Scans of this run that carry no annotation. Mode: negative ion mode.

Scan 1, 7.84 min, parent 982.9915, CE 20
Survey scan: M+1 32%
mz=61.9880 y=100
mz=808.9948 y=26
mz=982.9836 y=19
mz=807.9899 y=17
mz=723.7170 y=14
mz=806.9826 y=14
mz=122.9705 y=12
mz=377.1089 y=12
mz=335.3666 y=9
mz=168.8768 y=9
mz=888.6589 y=9
mz=617.5220 y=8
mz=261.0888 y=8
mz=777.8093 y=7

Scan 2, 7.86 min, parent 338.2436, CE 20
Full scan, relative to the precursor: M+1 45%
mz=338.2440 y=100
mz=91.0362 y=30
mz=62.0271 y=16
mz=174.9774 y=15
mz=204.9904 y=15
mz=100.0171 y=14
mz=198.9263 y=12
mz=107.1136 y=12
mz=209.1559 y=10
mz=294.2759 y=9
mz=129.1051 y=8
mz=207.1554 y=8
mz=41.9994 y=8
mz=180.9714 y=7

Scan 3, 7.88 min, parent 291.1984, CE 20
mz=291.1980 y=100
mz=79.9580 y=31
mz=61.9891 y=25
mz=100.9682 y=6
mz=136.9797 y=4
mz=251.0226 y=4
mz=263.0731 y=3
mz=254.9473 y=1

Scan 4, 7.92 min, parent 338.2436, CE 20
mz=338.2419 y=100
mz=196.9411 y=45
mz=59.0130 y=42
mz=320.2367 y=38
mz=328.8044 y=22
mz=129.1069 y=20
mz=280.9928 y=19
mz=244.8999 y=18
mz=81.0355 y=16
mz=41.9975 y=13
mz=247.8015 y=9
mz=256.8985 y=8
mz=301.9979 y=8
mz=336.4052 y=7

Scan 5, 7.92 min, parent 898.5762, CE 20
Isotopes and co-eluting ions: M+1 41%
mz=141.0173 y=100
mz=59.0157 y=9
mz=640.2686 y=5
mz=654.2173 y=5
mz=362.8061 y=5
mz=391.7021 y=5
mz=898.5794 y=4
mz=816.5718 y=4
mz=824.5451 y=4
mz=118.0642 y=4
mz=800.8889 y=4
mz=464.4276 y=4
mz=74.9059 y=4
mz=798.0217 y=3

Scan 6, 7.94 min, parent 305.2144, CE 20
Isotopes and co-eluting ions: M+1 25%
mz=305.2154 y=100
mz=59.0138 y=88
mz=141.0175 y=45
mz=79.9567 y=22
mz=273.0174 y=15
mz=64.9625 y=15
mz=212.1670 y=14
mz=70.0955 y=13
mz=170.0894 y=12
mz=149.0217 y=9
mz=129.9971 y=8
mz=155.8133 y=6
mz=295.0931 y=5
mz=184.0134 y=5

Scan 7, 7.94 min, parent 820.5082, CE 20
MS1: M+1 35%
mz=738.5068 y=100
mz=303.2325 y=27
mz=739.5125 y=15
mz=820.5067 y=12
mz=699.4894 y=9
mz=255.1805 y=9
mz=602.4609 y=7
mz=282.9535 y=7
mz=350.0074 y=7
mz=306.7573 y=6
mz=245.9833 y=6
mz=131.0332 y=5
mz=238.9991 y=5
mz=757.2369 y=5

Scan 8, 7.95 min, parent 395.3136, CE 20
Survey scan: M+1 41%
mz=65.0018 y=100
mz=106.9896 y=20
mz=73.0584 y=12
mz=147.0016 y=12
mz=64.0021 y=10
mz=206.1167 y=7
mz=45.9928 y=7
mz=185.0235 y=6
mz=81.0239 y=6
mz=304.2303 y=5
mz=333.7590 y=4
mz=361.9131 y=3
mz=159.0266 y=2

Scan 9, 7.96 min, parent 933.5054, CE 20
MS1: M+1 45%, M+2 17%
mz=769.4981 y=100
mz=687.4935 y=38
mz=851.4952 y=24
mz=933.5078 y=21
mz=441.9781 y=15
mz=615.2537 y=13
mz=382.0850 y=12
mz=174.8727 y=10
mz=411.4287 y=10
mz=385.2298 y=10
mz=281.2433 y=10
mz=257.7569 y=9
mz=688.4922 y=9
mz=739.5076 y=9

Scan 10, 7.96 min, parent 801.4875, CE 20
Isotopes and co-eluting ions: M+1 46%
mz=112.9861 y=100
mz=687.5010 y=44
mz=255.2304 y=31
mz=450.2899 y=16
mz=738.5075 y=13
mz=586.5322 y=11
mz=422.3268 y=10
mz=611.0705 y=10
mz=649.9489 y=9
mz=85.0089 y=8
mz=182.0896 y=8
mz=638.2109 y=7
mz=622.3335 y=6
mz=281.2491 y=6

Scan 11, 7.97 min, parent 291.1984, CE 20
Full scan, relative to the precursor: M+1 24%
mz=291.1982 y=100
mz=79.9562 y=20
mz=257.9634 y=10
mz=273.7581 y=8
mz=116.1024 y=7
mz=93.1034 y=5
mz=247.1346 y=5
mz=80.9643 y=5
mz=52.0406 y=4
mz=229.8203 y=4
mz=41.9994 y=4
mz=59.9730 y=2
mz=104.0040 y=2
mz=123.0287 y=1

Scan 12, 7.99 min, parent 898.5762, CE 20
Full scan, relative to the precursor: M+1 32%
mz=141.0151 y=100
mz=59.0146 y=10
mz=775.4753 y=7
mz=356.9547 y=4
mz=782.0599 y=4
mz=360.8428 y=4
mz=627.9895 y=4
mz=142.0224 y=4
mz=303.2273 y=3
mz=221.0965 y=3
mz=578.2401 y=3
mz=167.0123 y=3
mz=653.2043 y=3
mz=279.2305 y=3

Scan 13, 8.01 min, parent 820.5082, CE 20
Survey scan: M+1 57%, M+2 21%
mz=738.5074 y=100
mz=820.5123 y=38
mz=739.5097 y=14
mz=164.1639 y=10
mz=788.5842 y=8
mz=727.7608 y=7
mz=777.4795 y=7
mz=368.0671 y=7
mz=511.8655 y=6
mz=389.6753 y=5
mz=735.7136 y=5
mz=270.8969 y=4
mz=738.8931 y=4
mz=452.2384 y=4

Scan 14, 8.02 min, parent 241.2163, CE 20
mz=220.8957 y=100
mz=60.9399 y=77
mz=216.8177 y=60
mz=127.1096 y=39
mz=59.0130 y=31
mz=200.1288 y=29
mz=155.9130 y=27
mz=69.9050 y=27
mz=93.9773 y=21
mz=146.9749 y=16
mz=188.1944 y=9
mz=239.0511 y=8

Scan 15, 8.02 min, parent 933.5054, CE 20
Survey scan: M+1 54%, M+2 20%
mz=687.4948 y=100
mz=769.4980 y=93
mz=933.5163 y=47
mz=141.0176 y=38
mz=316.2012 y=32
mz=348.7212 y=31
mz=367.9551 y=31
mz=770.4987 y=29
mz=572.6021 y=23
mz=205.1894 y=22
mz=403.9426 y=21
mz=337.8406 y=19
mz=684.2221 y=19
mz=359.9900 y=19

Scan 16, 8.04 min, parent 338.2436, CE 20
mz=338.2438 y=100
mz=320.2337 y=20
mz=224.1778 y=15
mz=63.0049 y=13
mz=138.0134 y=11
mz=225.1562 y=11
mz=266.1595 y=11
mz=227.8340 y=11
mz=129.1033 y=9
mz=193.0215 y=8
mz=211.9658 y=8
mz=304.1906 y=8
mz=111.1323 y=7
mz=318.1701 y=6

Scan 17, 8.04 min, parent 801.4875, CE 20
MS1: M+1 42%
mz=687.4969 y=100
mz=112.9853 y=95
mz=85.0058 y=55
mz=688.5017 y=47
mz=780.5616 y=36
mz=158.8569 y=36
mz=281.2493 y=32
mz=674.8744 y=31
mz=182.0670 y=26
mz=225.8029 y=25
mz=295.0515 y=25
mz=616.8240 y=24
mz=68.9943 y=20
mz=415.0667 y=19

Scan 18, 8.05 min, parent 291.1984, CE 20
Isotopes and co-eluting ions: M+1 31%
mz=291.1987 y=100
mz=79.9572 y=23
mz=110.9928 y=8
mz=243.0546 y=7
mz=190.9841 y=7
mz=155.1432 y=7
mz=93.0331 y=6
mz=158.9377 y=6
mz=128.0315 y=5
mz=89.9949 y=5
mz=156.9514 y=5
mz=98.0840 y=4
mz=222.1935 y=4
mz=217.0540 y=4

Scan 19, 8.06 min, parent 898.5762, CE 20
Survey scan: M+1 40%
mz=141.0162 y=100
mz=142.0204 y=12
mz=612.4470 y=11
mz=768.0323 y=9
mz=824.5347 y=9
mz=890.8768 y=8
mz=462.9724 y=8
mz=816.9488 y=8
mz=593.4449 y=7
mz=801.1050 y=6
mz=593.4069 y=6
mz=266.9536 y=6
mz=878.5257 y=6
mz=896.7469 y=6

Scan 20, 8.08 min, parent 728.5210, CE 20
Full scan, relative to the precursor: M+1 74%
mz=728.5232 y=100
mz=189.7900 y=19
mz=49.0248 y=14
mz=229.9875 y=13
mz=147.0481 y=12
mz=696.1014 y=12
mz=255.2304 y=12
mz=489.6586 y=12
mz=404.8995 y=11
mz=470.9080 y=9
mz=276.9763 y=9
mz=398.1660 y=8
mz=496.7816 y=8
mz=402.7696 y=8

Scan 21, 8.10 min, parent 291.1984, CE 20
mz=291.1998 y=100
mz=79.9568 y=46
mz=247.1680 y=41
mz=71.0487 y=24
mz=246.8634 y=16
mz=217.1782 y=16
mz=86.9195 y=16
mz=116.9277 y=15
mz=251.7504 y=14
mz=235.1186 y=14
mz=189.1765 y=13
mz=67.8961 y=10
mz=252.2744 y=8
mz=160.9385 y=6

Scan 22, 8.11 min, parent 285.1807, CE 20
mz=59.0133 y=100
mz=83.0499 y=59
mz=206.0151 y=32
mz=274.7367 y=25
mz=249.7448 y=19
mz=141.8577 y=17
mz=270.2396 y=15

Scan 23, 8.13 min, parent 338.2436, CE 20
mz=338.2433 y=100
mz=320.2315 y=22
mz=207.1464 y=20
mz=126.0543 y=14
mz=263.0504 y=12
mz=74.0123 y=11
mz=151.9976 y=11
mz=183.0106 y=10
mz=300.6827 y=8
mz=256.2309 y=8
mz=247.8124 y=6
mz=319.9756 y=6
mz=277.9486 y=4
mz=242.2262 y=3

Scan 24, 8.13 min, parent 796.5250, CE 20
mz=714.5112 y=100
mz=796.5229 y=78
mz=58.0059 y=54
mz=450.2666 y=39
mz=436.1167 y=33
mz=283.8835 y=32
mz=56.8965 y=26
mz=545.0208 y=23
mz=473.5373 y=23
mz=529.3009 y=22
mz=713.5164 y=21
mz=241.1133 y=17
mz=304.0787 y=17
mz=730.9235 y=16

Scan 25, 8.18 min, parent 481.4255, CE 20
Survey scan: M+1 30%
mz=83.0504 y=100
mz=59.0137 y=76
mz=481.4264 y=39
mz=200.0164 y=25
mz=61.9886 y=18
mz=85.0080 y=15
mz=255.2301 y=13
mz=364.2039 y=12
mz=421.3065 y=11
mz=181.0836 y=11
mz=250.9678 y=11
mz=325.1619 y=11
mz=184.8204 y=9
mz=405.9207 y=9

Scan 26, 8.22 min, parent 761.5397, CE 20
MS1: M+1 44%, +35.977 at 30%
mz=255.2327 y=100
mz=227.2006 y=68
mz=463.2906 y=28
mz=538.4539 y=18
mz=253.0945 y=18
mz=491.3130 y=14
mz=516.2856 y=12
mz=256.2362 y=11
mz=303.0436 y=11
mz=305.0189 y=11
mz=743.4885 y=11
mz=701.5103 y=10
mz=450.5186 y=8
mz=495.0785 y=8

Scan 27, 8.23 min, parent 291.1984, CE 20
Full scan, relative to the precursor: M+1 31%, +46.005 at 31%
mz=291.1994 y=100
mz=79.9566 y=57
mz=266.0912 y=13
mz=289.0591 y=12
mz=59.0131 y=12
mz=193.9778 y=11
mz=229.1579 y=9
mz=166.0077 y=7
mz=145.8200 y=5
mz=211.1658 y=5
mz=81.1077 y=3
mz=190.0438 y=3
mz=116.0048 y=2
mz=127.0601 y=2

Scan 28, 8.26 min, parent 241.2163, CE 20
mz=241.2166 y=100
mz=59.0131 y=14
mz=186.2119 y=11
mz=178.0476 y=7
mz=154.0261 y=7
mz=219.7552 y=7
mz=107.0489 y=4
mz=235.0131 y=3

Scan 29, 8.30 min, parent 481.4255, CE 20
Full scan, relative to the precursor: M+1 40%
mz=83.0497 y=100
mz=59.0137 y=79
mz=61.9888 y=54
mz=481.4249 y=44
mz=366.8148 y=14
mz=420.3078 y=13
mz=127.0393 y=13
mz=100.9338 y=12
mz=421.3070 y=11
mz=113.0265 y=8
mz=54.0201 y=7
mz=128.1537 y=7
mz=328.7515 y=6
mz=466.1049 y=5

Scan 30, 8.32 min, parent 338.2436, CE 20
mz=338.2437 y=100
mz=225.1609 y=35
mz=95.0427 y=26
mz=129.0589 y=25
mz=171.9352 y=24
mz=83.0500 y=16
mz=125.0722 y=15
mz=328.2461 y=14
mz=157.0215 y=12
mz=284.8798 y=12
mz=288.2700 y=10
mz=142.9765 y=8
mz=251.1826 y=8
mz=130.0882 y=7

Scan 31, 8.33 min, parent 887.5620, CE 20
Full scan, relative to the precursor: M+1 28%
mz=887.5643 y=100
mz=388.8383 y=16
mz=141.0173 y=9
mz=310.0463 y=7
mz=477.3716 y=7
mz=193.0257 y=6
mz=123.8511 y=6
mz=373.0242 y=6
mz=396.3582 y=6
mz=305.2495 y=6
mz=609.9412 y=6
mz=617.4022 y=5
mz=507.7701 y=5
mz=275.3305 y=5

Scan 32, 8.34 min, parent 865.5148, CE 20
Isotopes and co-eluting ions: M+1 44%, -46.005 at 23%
mz=783.5106 y=100
mz=701.5085 y=42
mz=749.6147 y=22
mz=566.0066 y=21
mz=577.7618 y=20
mz=438.7773 y=18
mz=322.9477 y=15
mz=696.8698 y=14
mz=512.5658 y=13
mz=551.7753 y=13
mz=281.2491 y=12
mz=460.2837 y=11
mz=583.6409 y=11
mz=686.0878 y=11

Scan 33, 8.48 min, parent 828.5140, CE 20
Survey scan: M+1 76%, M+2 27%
mz=746.5104 y=100
mz=570.9501 y=12
mz=587.5653 y=12
mz=469.9467 y=10
mz=681.4533 y=10
mz=358.3204 y=10
mz=379.9348 y=9
mz=327.2353 y=9
mz=112.9859 y=8
mz=187.0189 y=7
mz=747.5136 y=7
mz=341.9409 y=7
mz=776.2626 y=7
mz=664.8635 y=7

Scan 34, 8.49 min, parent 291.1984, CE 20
mz=291.2002 y=100
mz=79.9575 y=29
mz=43.0007 y=9
mz=148.9884 y=8
mz=155.8544 y=7
mz=75.1094 y=6
mz=166.9539 y=6
mz=244.9106 y=3
mz=253.7782 y=3
mz=74.9118 y=3
mz=40.9692 y=2

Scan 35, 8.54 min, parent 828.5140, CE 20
mz=746.5102 y=100
mz=747.5137 y=22
mz=84.0103 y=17
mz=348.0416 y=13
mz=828.5195 y=13
mz=693.9742 y=9
mz=140.9641 y=8
mz=457.2302 y=8
mz=783.8972 y=7
mz=482.0748 y=7
mz=642.4894 y=7
mz=709.3175 y=6
mz=746.9247 y=6
mz=331.7367 y=6

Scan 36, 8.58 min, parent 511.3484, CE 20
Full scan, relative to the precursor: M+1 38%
mz=451.3281 y=100
mz=265.0067 y=59
mz=141.0166 y=32
mz=452.3281 y=17
mz=61.9894 y=13
mz=346.9202 y=11
mz=183.0034 y=11
mz=362.4363 y=10
mz=261.8811 y=9
mz=242.2242 y=8
mz=184.1981 y=7
mz=165.0555 y=7
mz=264.8853 y=7
mz=47.0732 y=7

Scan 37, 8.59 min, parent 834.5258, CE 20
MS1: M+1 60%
mz=834.5275 y=100
mz=456.2234 y=56
mz=283.2599 y=48
mz=430.9176 y=32
mz=639.9587 y=29
mz=92.9268 y=28
mz=117.9746 y=24
mz=408.4522 y=23
mz=752.5202 y=23
mz=747.4952 y=22
mz=760.5547 y=17
mz=786.9852 y=15
mz=775.1942 y=14
mz=634.9056 y=14

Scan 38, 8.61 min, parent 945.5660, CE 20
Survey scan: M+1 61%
mz=863.5635 y=100
mz=933.4959 y=13
mz=214.7970 y=13
mz=529.3804 y=11
mz=143.9880 y=11
mz=219.1118 y=10
mz=864.6364 y=10
mz=864.5757 y=10
mz=250.7698 y=10
mz=619.2860 y=9
mz=910.7774 y=9
mz=617.7822 y=9
mz=886.5616 y=8
mz=905.5168 y=8

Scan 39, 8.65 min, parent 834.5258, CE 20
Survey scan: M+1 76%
mz=834.5287 y=100
mz=790.7548 y=39
mz=100.9330 y=32
mz=747.4922 y=31
mz=632.4390 y=31
mz=128.0865 y=31
mz=423.9490 y=30
mz=239.7640 y=29
mz=640.4530 y=28
mz=446.3167 y=28
mz=613.9286 y=27
mz=273.7932 y=27
mz=209.2564 y=26
mz=374.1994 y=25

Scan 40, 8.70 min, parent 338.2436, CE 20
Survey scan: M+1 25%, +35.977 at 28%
mz=338.2442 y=100
mz=238.8901 y=8
mz=96.9583 y=8
mz=268.1375 y=8
mz=179.9333 y=6
mz=41.9994 y=5
mz=281.2841 y=4
mz=205.8421 y=4
mz=179.0370 y=4
mz=304.2303 y=3
mz=319.8576 y=2
mz=212.9522 y=2
mz=114.0559 y=2
mz=187.1829 y=2

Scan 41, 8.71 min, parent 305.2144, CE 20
mz=59.0135 y=100
mz=305.2167 y=90
mz=141.0144 y=40
mz=180.9904 y=22
mz=84.0154 y=16
mz=150.1008 y=12
mz=79.9381 y=8
mz=140.9022 y=8
mz=267.7660 y=7
mz=79.9567 y=6
mz=101.0030 y=6
mz=96.9772 y=5
mz=262.9100 y=5
mz=285.0439 y=5

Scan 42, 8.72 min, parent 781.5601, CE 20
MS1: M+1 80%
mz=781.5595 y=100
mz=743.5859 y=22
mz=712.3105 y=12
mz=130.9323 y=11
mz=143.0682 y=10
mz=113.0228 y=8
mz=89.0220 y=7
mz=86.1211 y=7
mz=564.3018 y=6
mz=581.5782 y=6
mz=749.5107 y=6
mz=300.2551 y=6
mz=320.6723 y=5
mz=381.9221 y=5

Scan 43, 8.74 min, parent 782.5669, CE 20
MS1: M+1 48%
mz=782.5662 y=100
mz=281.2488 y=49
mz=744.5902 y=34
mz=532.8154 y=25
mz=100.8739 y=23
mz=636.4652 y=22
mz=579.3672 y=21
mz=573.9349 y=21
mz=60.0274 y=21
mz=594.9153 y=19
mz=416.1790 y=19
mz=780.1178 y=18
mz=183.1706 y=18
mz=618.8276 y=17

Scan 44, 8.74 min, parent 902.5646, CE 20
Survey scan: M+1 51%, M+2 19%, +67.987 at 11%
mz=158.9752 y=100
mz=100.9338 y=16
mz=159.0288 y=7
mz=61.9888 y=6
mz=113.0820 y=4
mz=209.0001 y=3
mz=640.7331 y=3
mz=899.0378 y=2
mz=159.9746 y=2
mz=185.9466 y=2
mz=418.7774 y=2
mz=520.5506 y=2
mz=159.0736 y=2
mz=359.2539 y=2

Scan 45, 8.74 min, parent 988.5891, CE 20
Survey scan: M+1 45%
mz=928.5734 y=100
mz=764.5646 y=98
mz=742.5823 y=44
mz=824.5851 y=31
mz=765.5693 y=27
mz=507.1370 y=22
mz=269.9484 y=15
mz=100.9290 y=14
mz=620.9213 y=12
mz=908.6588 y=12
mz=759.0642 y=12
mz=968.4827 y=12
mz=922.5822 y=11
mz=929.5715 y=11

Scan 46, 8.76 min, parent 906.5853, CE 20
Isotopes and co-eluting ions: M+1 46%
mz=742.5798 y=100
mz=764.5620 y=41
mz=141.0182 y=29
mz=146.9640 y=26
mz=743.5776 y=20
mz=119.9450 y=18
mz=527.3745 y=18
mz=207.9435 y=17
mz=698.9453 y=16
mz=906.5880 y=15
mz=162.9829 y=15
mz=499.2863 y=15
mz=673.9265 y=12
mz=231.9853 y=11

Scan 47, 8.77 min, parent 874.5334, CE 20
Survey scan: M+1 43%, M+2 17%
mz=130.9432 y=100
mz=141.0148 y=21
mz=100.9328 y=17
mz=131.0337 y=13
mz=168.9715 y=8
mz=226.8772 y=8
mz=165.0600 y=6
mz=825.4832 y=5
mz=644.3536 y=5
mz=404.0048 y=5
mz=281.7038 y=5
mz=258.9969 y=5
mz=400.9369 y=4
mz=277.7473 y=4

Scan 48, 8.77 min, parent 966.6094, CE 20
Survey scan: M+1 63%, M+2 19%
mz=223.0200 y=100
mz=742.5813 y=88
mz=141.0163 y=64
mz=805.9875 y=33
mz=846.5719 y=18
mz=808.1530 y=18
mz=726.5150 y=14
mz=122.9709 y=13
mz=837.6484 y=12
mz=907.5810 y=12
mz=322.7911 y=12
mz=886.4538 y=11
mz=826.5519 y=11
mz=532.0701 y=9

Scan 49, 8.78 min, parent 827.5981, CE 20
mz=85.0072 y=100
mz=84.0115 y=89
mz=768.5757 y=65
mz=742.5906 y=26
mz=807.5410 y=21
mz=788.5965 y=13
mz=153.1313 y=11
mz=365.1928 y=10
mz=89.0237 y=10
mz=750.5693 y=10
mz=767.5876 y=9
mz=629.7855 y=9
mz=299.1783 y=9
mz=749.5772 y=8

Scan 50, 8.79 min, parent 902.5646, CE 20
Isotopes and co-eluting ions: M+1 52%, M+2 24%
mz=158.9752 y=100
mz=100.9334 y=18
mz=159.9741 y=6
mz=534.5421 y=5
mz=299.2565 y=5
mz=507.9124 y=4
mz=133.0136 y=3
mz=188.1373 y=3
mz=573.1108 y=3
mz=520.5504 y=3
mz=158.9477 y=3
mz=127.0542 y=3
mz=159.0353 y=2
mz=126.9967 y=2

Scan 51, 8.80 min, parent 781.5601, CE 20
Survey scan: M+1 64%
mz=781.5593 y=100
mz=743.5856 y=31
mz=358.3392 y=16
mz=86.9810 y=14
mz=585.1852 y=9
mz=181.9873 y=6
mz=301.6705 y=6
mz=457.3811 y=6
mz=744.5905 y=6
mz=121.9249 y=6
mz=743.4849 y=6
mz=126.0769 y=5
mz=700.5158 y=5
mz=512.9905 y=5

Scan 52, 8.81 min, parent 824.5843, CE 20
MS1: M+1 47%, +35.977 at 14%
mz=764.5635 y=100
mz=742.5822 y=55
mz=80.9167 y=38
mz=743.5798 y=28
mz=141.0141 y=21
mz=260.1768 y=15
mz=765.5689 y=11
mz=210.0664 y=11
mz=742.8276 y=10
mz=661.0699 y=10
mz=681.2350 y=9
mz=516.8306 y=9
mz=98.0392 y=9
mz=602.5117 y=9

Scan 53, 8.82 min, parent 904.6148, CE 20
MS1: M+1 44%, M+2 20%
mz=904.6174 y=100
mz=412.4720 y=7
mz=756.4520 y=7
mz=624.9673 y=7
mz=291.9375 y=7
mz=659.2393 y=6
mz=314.9850 y=6
mz=885.5096 y=6
mz=655.3638 y=5
mz=884.0284 y=5
mz=100.9681 y=5
mz=158.9742 y=5
mz=740.5184 y=5
mz=725.6435 y=5

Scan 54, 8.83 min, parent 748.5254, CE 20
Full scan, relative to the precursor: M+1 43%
mz=748.5285 y=100
mz=327.2321 y=33
mz=59.0154 y=16
mz=112.9831 y=15
mz=283.2418 y=14
mz=93.1297 y=13
mz=569.2403 y=11
mz=124.9672 y=11
mz=666.8401 y=9
mz=730.4630 y=9
mz=494.4215 y=9
mz=585.1944 y=8
mz=620.7302 y=8
mz=118.9209 y=7

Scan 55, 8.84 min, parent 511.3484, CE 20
mz=451.3297 y=100
mz=141.0153 y=45
mz=183.0033 y=21
mz=265.0062 y=18
mz=184.0045 y=11
mz=408.9214 y=9
mz=462.2700 y=9
mz=287.0540 y=8
mz=145.0469 y=7
mz=389.4152 y=6
mz=88.9102 y=6
mz=100.9647 y=6
mz=452.3286 y=6
mz=304.9095 y=6

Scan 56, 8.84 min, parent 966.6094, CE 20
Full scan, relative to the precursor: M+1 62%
mz=223.0183 y=100
mz=141.0169 y=28
mz=135.9188 y=21
mz=538.2838 y=19
mz=743.5765 y=18
mz=742.5798 y=17
mz=806.9869 y=17
mz=64.0065 y=16
mz=143.8819 y=14
mz=906.5906 y=13
mz=911.6915 y=13
mz=192.9676 y=13
mz=340.2720 y=11
mz=680.4649 y=11

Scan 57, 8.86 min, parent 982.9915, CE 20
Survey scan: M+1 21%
mz=61.9888 y=100
mz=808.9885 y=24
mz=806.9877 y=22
mz=807.9871 y=20
mz=60.0148 y=20
mz=982.9889 y=20
mz=805.9807 y=13
mz=218.2383 y=12
mz=814.3703 y=11
mz=777.2308 y=11
mz=96.9754 y=10
mz=199.9667 y=10
mz=672.6727 y=9
mz=900.7703 y=9

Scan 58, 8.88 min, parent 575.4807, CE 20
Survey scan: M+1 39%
mz=141.0170 y=100
mz=271.9250 y=50
mz=272.8173 y=43
mz=87.9397 y=41
mz=114.0450 y=39
mz=324.2648 y=39
mz=108.1059 y=33
mz=387.1616 y=29
mz=347.0102 y=27
mz=265.0108 y=25
mz=495.3804 y=25
mz=161.8523 y=22
mz=536.1636 y=22
mz=112.9825 y=20

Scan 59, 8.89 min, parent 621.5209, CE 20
mz=84.0108 y=100
mz=85.0083 y=74
mz=65.0013 y=15
mz=277.0291 y=12
mz=64.0055 y=7
mz=119.0139 y=7
mz=437.9001 y=6
mz=241.0782 y=6
mz=598.2631 y=6
mz=391.9703 y=5
mz=328.9202 y=5
mz=570.8752 y=5
mz=80.9167 y=4
mz=193.0835 y=4

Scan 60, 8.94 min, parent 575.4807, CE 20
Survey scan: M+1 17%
mz=410.8788 y=100
mz=383.2272 y=79
mz=246.9817 y=79
mz=141.0137 y=73
mz=286.9716 y=71
mz=115.9122 y=64
mz=388.9974 y=64
mz=509.7532 y=59
mz=230.8276 y=59
mz=515.3863 y=59
mz=253.1083 y=55
mz=311.9834 y=50
mz=411.0907 y=49
mz=548.8162 y=46

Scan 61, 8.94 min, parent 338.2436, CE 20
mz=338.2439 y=100
mz=224.1766 y=69
mz=225.1589 y=59
mz=294.1332 y=47
mz=320.2342 y=40
mz=284.2701 y=30
mz=323.1413 y=23
mz=317.9247 y=19
mz=130.0843 y=14
mz=94.0279 y=9
mz=92.8622 y=8
mz=107.9784 y=7
mz=137.9889 y=7
mz=82.0234 y=5

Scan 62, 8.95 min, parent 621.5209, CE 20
mz=84.0113 y=100
mz=85.0073 y=98
mz=65.0018 y=19
mz=64.0051 y=15
mz=59.0128 y=7
mz=80.9170 y=5
mz=238.0529 y=4
mz=141.0148 y=4
mz=540.1938 y=3
mz=228.1849 y=3
mz=394.0853 y=2
mz=182.1889 y=2
mz=529.4601 y=2
mz=331.9919 y=2

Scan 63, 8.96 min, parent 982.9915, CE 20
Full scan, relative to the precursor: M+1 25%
mz=61.9880 y=100
mz=808.9892 y=35
mz=807.9879 y=24
mz=612.0636 y=18
mz=296.9956 y=15
mz=818.9266 y=15
mz=545.0290 y=15
mz=787.9742 y=14
mz=166.0123 y=14
mz=806.9849 y=13
mz=460.0909 y=12
mz=982.9850 y=11
mz=108.8723 y=10
mz=807.8762 y=10

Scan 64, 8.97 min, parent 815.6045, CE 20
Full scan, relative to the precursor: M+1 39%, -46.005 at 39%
mz=815.6030 y=100
mz=85.0062 y=94
mz=277.1856 y=57
mz=795.5989 y=37
mz=84.0119 y=37
mz=715.5789 y=33
mz=679.2323 y=13
mz=518.3566 y=11
mz=273.9023 y=10
mz=758.3749 y=9
mz=89.0381 y=8
mz=492.5383 y=8
mz=715.9787 y=8
mz=65.0014 y=8

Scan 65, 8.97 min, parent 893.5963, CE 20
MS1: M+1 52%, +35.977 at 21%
mz=748.4850 y=100
mz=658.5157 y=52
mz=740.5193 y=23
mz=893.6000 y=19
mz=482.6674 y=14
mz=670.5148 y=14
mz=283.8718 y=14
mz=749.6155 y=13
mz=248.1245 y=12
mz=567.1700 y=12
mz=43.0189 y=12
mz=413.8922 y=12
mz=476.7415 y=12
mz=680.4736 y=10

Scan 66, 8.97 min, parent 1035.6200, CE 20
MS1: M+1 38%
mz=112.9856 y=100
mz=305.0218 y=79
mz=141.0166 y=61
mz=871.6131 y=19
mz=223.0210 y=13
mz=68.9950 y=9
mz=471.0304 y=7
mz=521.2565 y=6
mz=1035.6084 y=6
mz=797.5796 y=6
mz=872.6234 y=5
mz=247.8727 y=5
mz=497.4329 y=5
mz=872.5004 y=5

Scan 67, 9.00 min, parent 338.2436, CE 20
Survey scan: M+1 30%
mz=338.2447 y=100
mz=129.0998 y=31
mz=41.9971 y=16
mz=94.0828 y=15
mz=136.8422 y=10
mz=224.1720 y=9
mz=225.1562 y=8
mz=66.9431 y=7
mz=321.2451 y=5
mz=256.2371 y=5
mz=320.2307 y=5
mz=236.8165 y=5
mz=102.9655 y=2

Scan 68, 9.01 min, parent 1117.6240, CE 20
mz=387.0261 y=100
mz=223.0185 y=30
mz=141.0153 y=18
mz=112.9320 y=11
mz=922.4476 y=10
mz=244.8564 y=10
mz=1117.6263 y=8
mz=704.4675 y=7
mz=346.2469 y=7
mz=912.4881 y=6
mz=954.5056 y=6
mz=590.5159 y=5
mz=722.6797 y=5
mz=695.8569 y=5

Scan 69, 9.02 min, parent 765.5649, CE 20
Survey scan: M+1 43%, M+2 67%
mz=715.5729 y=100
mz=329.2497 y=16
mz=284.2653 y=15
mz=765.5668 y=15
mz=716.5830 y=15
mz=136.9623 y=10
mz=87.0005 y=8
mz=403.3297 y=6
mz=617.5403 y=5
mz=255.2303 y=5
mz=314.8256 y=5
mz=394.8101 y=5
mz=572.5787 y=4
mz=286.0012 y=4

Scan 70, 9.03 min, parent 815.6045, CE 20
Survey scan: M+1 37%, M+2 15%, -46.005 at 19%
mz=85.0077 y=100
mz=815.6046 y=74
mz=795.6007 y=16
mz=715.5773 y=13
mz=208.1069 y=11
mz=84.0120 y=9
mz=470.3346 y=8
mz=637.3154 y=6
mz=716.5740 y=6
mz=461.5379 y=5
mz=98.8528 y=5
mz=576.0261 y=4
mz=670.1247 y=4
mz=268.9900 y=3

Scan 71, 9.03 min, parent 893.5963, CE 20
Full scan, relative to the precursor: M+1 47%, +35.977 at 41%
mz=748.4891 y=100
mz=670.5125 y=32
mz=841.1329 y=23
mz=749.4821 y=22
mz=762.5039 y=20
mz=444.2641 y=17
mz=160.9209 y=15
mz=155.0205 y=14
mz=112.9840 y=13
mz=600.6537 y=12
mz=730.5948 y=12
mz=725.5877 y=12
mz=807.3823 y=11
mz=533.2322 y=11

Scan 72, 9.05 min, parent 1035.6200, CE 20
mz=112.9856 y=100
mz=305.0220 y=69
mz=141.0174 y=48
mz=223.0221 y=17
mz=113.9880 y=11
mz=773.7463 y=9
mz=871.6182 y=8
mz=68.9968 y=7
mz=306.0279 y=7
mz=126.1100 y=7
mz=915.0189 y=6
mz=953.6064 y=5
mz=284.0154 y=5
mz=701.4459 y=5

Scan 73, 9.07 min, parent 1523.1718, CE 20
mz=1523.1680 y=100
mz=789.6103 y=76
mz=715.5773 y=39
mz=1391.8619 y=16
mz=274.4778 y=13
mz=92.9828 y=12
mz=790.6092 y=12
mz=1431.3881 y=12
mz=1057.8667 y=12
mz=1349.0129 y=12
mz=124.0058 y=12
mz=1057.3022 y=12
mz=1310.4917 y=11
mz=1356.1826 y=11

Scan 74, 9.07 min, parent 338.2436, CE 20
mz=338.2449 y=100
mz=256.2327 y=41
mz=41.9991 y=29
mz=254.0935 y=29
mz=242.1885 y=25
mz=320.2370 y=18
mz=254.1876 y=17
mz=130.1041 y=14
mz=58.0288 y=14
mz=167.0611 y=13
mz=146.0556 y=13
mz=236.2336 y=12
mz=121.1588 y=12
mz=117.8775 y=11

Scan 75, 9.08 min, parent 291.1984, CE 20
mz=291.1996 y=100
mz=79.9574 y=86
mz=165.0919 y=24
mz=138.9717 y=14
mz=247.1336 y=13
mz=159.8163 y=11
mz=214.8224 y=10
mz=111.0843 y=8
mz=43.0190 y=6
mz=138.1215 y=4
mz=174.9316 y=3
mz=247.1837 y=3
mz=252.1132 y=2

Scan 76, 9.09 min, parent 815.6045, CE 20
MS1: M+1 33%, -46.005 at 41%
mz=815.6041 y=100
mz=85.0071 y=98
mz=715.5765 y=49
mz=84.0100 y=42
mz=733.5582 y=33
mz=238.9009 y=30
mz=796.5713 y=26
mz=732.2870 y=24
mz=795.6120 y=23
mz=386.3765 y=22
mz=277.1788 y=21
mz=136.0365 y=21
mz=66.0053 y=20
mz=133.0778 y=20

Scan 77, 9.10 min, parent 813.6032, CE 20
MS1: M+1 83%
mz=531.6612 y=100
mz=600.5298 y=87
mz=624.7987 y=82
mz=344.2180 y=74
mz=649.4736 y=71
mz=70.9974 y=61
mz=726.5085 y=55
mz=522.0105 y=52
mz=801.3821 y=52
mz=680.5010 y=49
mz=279.2305 y=46
mz=182.8979 y=44
mz=680.0386 y=42
mz=781.4967 y=42

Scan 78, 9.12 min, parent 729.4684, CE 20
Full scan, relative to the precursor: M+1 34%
mz=647.4649 y=100
mz=729.4694 y=65
mz=391.2272 y=34
mz=225.1302 y=28
mz=332.0788 y=22
mz=281.2491 y=19
mz=648.4637 y=16
mz=647.5062 y=15
mz=342.0245 y=14
mz=712.0046 y=13
mz=661.2131 y=13
mz=648.5323 y=12
mz=134.8959 y=11
mz=297.3179 y=11

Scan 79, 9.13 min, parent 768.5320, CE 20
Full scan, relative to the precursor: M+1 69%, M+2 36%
mz=718.5388 y=100
mz=179.0519 y=24
mz=255.2352 y=22
mz=101.0214 y=19
mz=402.7626 y=15
mz=716.5765 y=14
mz=110.9781 y=12
mz=719.5414 y=11
mz=59.0115 y=11
mz=715.5696 y=10
mz=278.2501 y=9
mz=480.2991 y=9
mz=749.5869 y=9
mz=708.5683 y=8

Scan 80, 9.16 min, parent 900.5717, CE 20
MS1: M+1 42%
mz=167.0094 y=100
mz=147.0030 y=56
mz=141.0154 y=27
mz=166.0138 y=26
mz=85.0082 y=16
mz=59.0131 y=16
mz=878.5765 y=13
mz=326.1569 y=9
mz=116.9764 y=9
mz=879.8854 y=8
mz=146.0056 y=6
mz=449.9398 y=6
mz=376.9675 y=6
mz=482.6626 y=5

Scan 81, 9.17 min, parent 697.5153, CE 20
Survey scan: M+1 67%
mz=697.5162 y=100
mz=281.2491 y=50
mz=578.0293 y=7
mz=63.9993 y=7
mz=415.2647 y=7
mz=433.2721 y=6
mz=320.3487 y=5
mz=597.7786 y=5
mz=282.9708 y=5
mz=142.1093 y=5
mz=533.1069 y=4
mz=57.0858 y=4
mz=68.0881 y=3
mz=405.9557 y=3

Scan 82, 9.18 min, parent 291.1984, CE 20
mz=291.1990 y=100
mz=79.9563 y=24
mz=130.8513 y=13
mz=221.1524 y=9
mz=124.1684 y=7
mz=198.9900 y=7
mz=207.1604 y=6
mz=240.0464 y=4
mz=247.7906 y=3
mz=233.1511 y=3
mz=258.7117 y=2
mz=220.7660 y=2
mz=80.0997 y=2
mz=277.2018 y=2

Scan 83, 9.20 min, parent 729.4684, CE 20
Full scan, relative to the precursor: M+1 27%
mz=647.4642 y=100
mz=391.2261 y=35
mz=255.2354 y=27
mz=729.4686 y=25
mz=441.1069 y=12
mz=484.0915 y=11
mz=648.4617 y=11
mz=371.7235 y=9
mz=61.9875 y=9
mz=194.9880 y=8
mz=537.1075 y=8
mz=140.9394 y=8
mz=409.2319 y=7
mz=465.9984 y=7

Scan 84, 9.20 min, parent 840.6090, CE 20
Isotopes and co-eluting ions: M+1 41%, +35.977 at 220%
mz=840.6132 y=100
mz=112.9849 y=51
mz=498.3472 y=19
mz=281.3255 y=13
mz=281.2437 y=13
mz=470.3592 y=12
mz=419.3321 y=12
mz=152.8862 y=10
mz=608.9348 y=9
mz=359.7216 y=8
mz=68.9941 y=8
mz=810.2184 y=8
mz=548.8812 y=7
mz=735.4583 y=7

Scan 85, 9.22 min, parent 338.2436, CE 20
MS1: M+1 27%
mz=338.2461 y=100
mz=41.9989 y=21
mz=256.2345 y=21
mz=320.2368 y=17
mz=251.0958 y=13
mz=223.8227 y=12
mz=149.1837 y=11
mz=148.1921 y=7
mz=130.0881 y=7
mz=225.1608 y=6
mz=197.0542 y=5
mz=289.1718 y=4
mz=270.8103 y=4
mz=181.1771 y=3

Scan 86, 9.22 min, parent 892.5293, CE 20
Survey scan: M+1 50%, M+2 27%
mz=892.5285 y=100
mz=818.5693 y=50
mz=810.5237 y=22
mz=327.2343 y=19
mz=101.9333 y=12
mz=221.8932 y=10
mz=158.9870 y=10
mz=855.6557 y=9
mz=618.4987 y=8
mz=658.5258 y=8
mz=386.7452 y=6
mz=296.9643 y=6
mz=158.9737 y=6
mz=388.4763 y=6

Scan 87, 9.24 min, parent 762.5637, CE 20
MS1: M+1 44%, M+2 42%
mz=762.5646 y=100
mz=68.9969 y=9
mz=702.4208 y=9
mz=255.2309 y=8
mz=726.5899 y=8
mz=406.8596 y=7
mz=83.0499 y=6
mz=144.9030 y=6
mz=255.2969 y=4
mz=187.9896 y=3
mz=437.8051 y=3
mz=443.3564 y=3
mz=684.6354 y=3
mz=405.2771 y=3

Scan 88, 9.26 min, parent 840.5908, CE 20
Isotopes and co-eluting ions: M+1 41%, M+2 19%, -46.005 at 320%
mz=112.9855 y=100
mz=68.9939 y=17
mz=281.2489 y=12
mz=277.1839 y=10
mz=282.2511 y=6
mz=366.2559 y=4
mz=278.1861 y=4
mz=371.7096 y=3
mz=437.2669 y=3
mz=766.5305 y=3
mz=725.9339 y=3
mz=462.5540 y=3
mz=166.1734 y=3
mz=107.8742 y=3

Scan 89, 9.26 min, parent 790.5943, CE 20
mz=716.5768 y=100
mz=61.9887 y=65
mz=703.5183 y=39
mz=558.7600 y=17
mz=717.5825 y=13
mz=168.0422 y=12
mz=283.2631 y=11
mz=309.0861 y=9
mz=96.9686 y=8
mz=420.2514 y=8
mz=702.5042 y=7
mz=141.0177 y=6
mz=569.0257 y=5
mz=152.9956 y=5

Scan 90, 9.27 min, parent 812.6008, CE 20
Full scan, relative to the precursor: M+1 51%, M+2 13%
mz=85.0078 y=100
mz=84.0111 y=15
mz=752.5831 y=13
mz=65.0014 y=9
mz=772.5908 y=9
mz=309.2762 y=6
mz=556.3313 y=5
mz=792.5903 y=5
mz=369.9742 y=4
mz=281.2432 y=4
mz=411.1535 y=4
mz=795.4594 y=4
mz=699.0377 y=4
mz=305.2489 y=4

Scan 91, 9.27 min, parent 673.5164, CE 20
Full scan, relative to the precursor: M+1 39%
mz=673.5192 y=100
mz=281.2491 y=90
mz=255.2315 y=70
mz=486.6867 y=14
mz=285.0498 y=14
mz=305.9358 y=12
mz=391.2223 y=12
mz=371.0466 y=12
mz=132.8373 y=11
mz=391.2619 y=11
mz=275.2727 y=10
mz=667.6886 y=10
mz=598.9942 y=8
mz=584.8249 y=7

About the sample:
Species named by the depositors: Mesocricetus auratus
Instrument: Agilent 6545 QTOF
Run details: material: Brain; chromatography: Reversed phase; Agilent InfinityLab Poroshell 120 EC-C18 (100 x 3mm,2.7um)
Data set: Advanced Lipidomics Using UHPLC-ESI-QTOF-MS/MS Reveals Novel Lipids in Hibernating Syrian Hamsters
Repository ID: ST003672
